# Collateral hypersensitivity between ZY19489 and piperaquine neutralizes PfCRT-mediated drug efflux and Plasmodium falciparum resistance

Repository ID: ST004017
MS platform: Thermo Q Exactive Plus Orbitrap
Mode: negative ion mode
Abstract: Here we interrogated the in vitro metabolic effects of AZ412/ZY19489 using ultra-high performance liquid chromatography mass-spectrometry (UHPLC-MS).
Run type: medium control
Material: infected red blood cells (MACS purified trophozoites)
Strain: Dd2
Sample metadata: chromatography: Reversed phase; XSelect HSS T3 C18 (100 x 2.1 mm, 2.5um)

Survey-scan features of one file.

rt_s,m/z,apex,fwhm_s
325,135.045,2.7e5,364
325,184.098,8.6e4,235
329,116.928,5.1e5,104
330,167.997,5.5e5,9
330,186.052,1.5e5,5
330,266.176,7.3e4,326
331,171.103,4.4e5,339
331,157.123,4.3e5,341
331,199.170,2.0e5,337
331,213.186,1.4e5,242
331,149.061,1.0e5,337
331,225.113,1.0e5,337
331,169.062,8.8e4,346
331,243.171,7.2e4,332
331,143.108,2.1e5,336
331,185.155,1.6e5,336
331,170.082,1.6e5,262
331,224.129,9.3e4,318
346,202.987,1.1e5,102
346,241.217,8.6e4,236
346,239.129,1.4e5,340
347,171.139,2.4e5,336
347,242.140,1.3e5,305
347,185.118,8.7e4,327
348,302.161,6.5e4,199
350,207.967,6.8e4,120
350,249.978,1.6e5,126
350,238.145,7.2e4,222
351,230.176,3.5e5,344
351,255.822,1.7e5,12
351,257.819,1.5e5,13
351,340.213,1.3e5,317
351,144.030,1.0e5,7
351,159.041,6.6e4,8
352,171.041,1.8e5,4
352,158.046,7.6e4,4
352,223.849,1.5e5,14
353,183.834,9.5e4,18
353,179.840,2.5e5,13
354,201.889,8.8e4,33
355,144.035,5.9e5,42
355,114.056,5.2e5,87
355,181.837,2.8e5,16
355,255.233,2.7e5,237
355,190.051,1.8e5,7
355,219.855,1.8e5,60
355,177.845,1.5e5,59
355,243.054,1.3e5,7
355,225.934,7.5e4,34
355,207.077,5.4e5,7
357,227.202,1.4e5,336
357,354.229,7.9e4,318
357,255.171,7.9e4,339
357,211.134,8.1e4,333
357,298.202,6.7e4,311
362,85.029,7.0e4,42
363,88.048,2.0e5,53
386,144.870,1.4e5,61
386,146.867,1.4e5,60
388,94.925,2.6e5,33
388,272.155,1.6e5,34
388,274.152,1.1e5,10
388,180.067,7.5e4,6
388,193.816,5.0e5,40
388,92.928,3.7e5,34
388,136.892,3.2e5,9
388,160.842,2.5e5,38
388,196.811,1.8e5,35
388,216.092,1.6e5,43
388,147.045,1.2e5,6
388,135.895,1.1e5,9
388,214.072,8.5e4,6
388,164.836,8.2e4,15
388,203.799,8.0e4,31
388,212.093,7.1e4,7
388,273.972,6.7e4,6
390,197.803,6.6e4,13
396,218.090,1.2e5,41
399,408.065,1.0e5,10
399,366.161,2.3e5,26
400,362.167,3.8e5,24
400,257.819,1.1e5,16
400,255.822,1.1e5,16
400,148.029,9.4e4,26
400,179.842,9.2e4,41
401,221.852,2.5e5,22
401,223.849,1.4e5,19
407,255.098,5.2e5,62
408,253.101,5.4e5,27
408,364.164,4.8e5,26
408,258.157,3.4e5,49
408,422.224,2.3e5,24
408,257.095,1.7e5,62
408,313.057,7.6e4,40
408,311.161,9.1e4,20
410,256.160,4.8e5,70
410,418.230,3.5e5,25
411,420.227,4.6e5,25
411,174.957,8.1e4,61
411,206.870,1.1e5,6
412,204.092,5.5e5,22
412,208.867,6.9e4,6
412,365.226,6.6e4,10
413,154.928,6.3e5,7
413,156.925,2.4e5,6
413,309.164,9.9e4,21
413,367.223,6.8e4,14
413,203.098,3.0e5,14
413,327.234,1.2e5,8
413,190.905,9.3e4,6
413,329.231,9.2e4,7
413,192.902,6.9e4,7
414,216.928,5.4e5,7
414,252.905,1.2e5,7
414,198.918,7.8e4,7
416,314.905,6.3e5,7
416,412.882,5.7e5,11
416,153.868,2.3e5,15
416,135.895,2.2e5,6
416,155.866,1.6e5,14
416,706.813,1.1e5,10
417,194.941,3.8e5,5
417,510.859,2.9e5,12
417,608.836,1.6e5,11
417,156.103,5.9e5,5
417,98.974,4.2e5,5
418,114.056,3.9e5,2
418,132.944,9.4e4,9
418,132.949,8.6e4,11
418,176.930,7.3e4,5
419,194.918,1.5e5,4
420,194.926,3.0e5,3
420,158.925,2.6e5,5
420,194.965,2.6e5,2
420,140.976,2.1e5,3
420,178.940,2.0e5,6
420,292.957,1.2e5,2
420,176.952,6.8e4,6
420,98.974,6.4e5,3
420,116.072,4.4e5,3
420,132.900,1.1e5,13
420,137.892,8.9e4,11
421,194.966,2.9e5,3
422,196.894,4.9e5,9
422,194.941,3.6e5,7
422,89.024,2.5e5,44
422,292.914,2.4e5,9
423,156.103,4.9e5,10
423,292.915,3.4e5,9
423,150.889,1.6e5,18
423,390.912,8.1e4,14
423,194.926,2.7e5,6
424,194.941,6.4e5,9
424,116.072,4.9e5,4
424,178.940,2.8e5,4
424,194.967,3.3e5,4
424,292.960,1.5e5,3
424,194.939,1.4e5,19
425,176.932,1.9e5,9
425,157.087,4.1e5,9
425,176.941,1.5e5,3
425,194.961,1.0e5,8
426,140.976,4.7e5,6
426,292.956,7.1e4,5
427,194.918,2.1e5,7
427,194.955,1.6e5,8
427,292.909,7.1e4,12
427,195.003,7.0e4,5
427,194.928,2.8e5,4
427,194.889,7.1e4,14
428,176.930,1.3e5,3
428,392.905,5.6e5,25
428,116.928,4.3e5,6
428,96.959,4.2e5,4
428,588.858,1.6e5,24
428,176.918,1.3e5,6
429,164.072,6.5e5,5
429,140.976,6.0e5,3
429,158.925,5.4e5,14
429,96.979,4.5e5,5
429,96.989,1.6e5,5
429,176.952,1.3e5,5
429,96.995,1.3e5,8
429,686.835,9.4e4,21
429,488.858,7.4e4,17
429,176.912,6.7e4,6
429,96.982,1.8e5,4
429,194.558,1.0e5,23
429,639.765,8.8e4,17
431,194.950,5.8e5,23
431,194.952,3.2e5,25
431,292.930,2.7e5,22
431,176.939,1.8e5,18
431,176.932,1.7e5,10
431,194.921,1.3e5,6
431,174.947,1.0e5,18
431,292.932,4.5e5,25
431,178.940,4.2e5,10
431,97.974,2.0e5,24
431,139.980,1.6e5,14
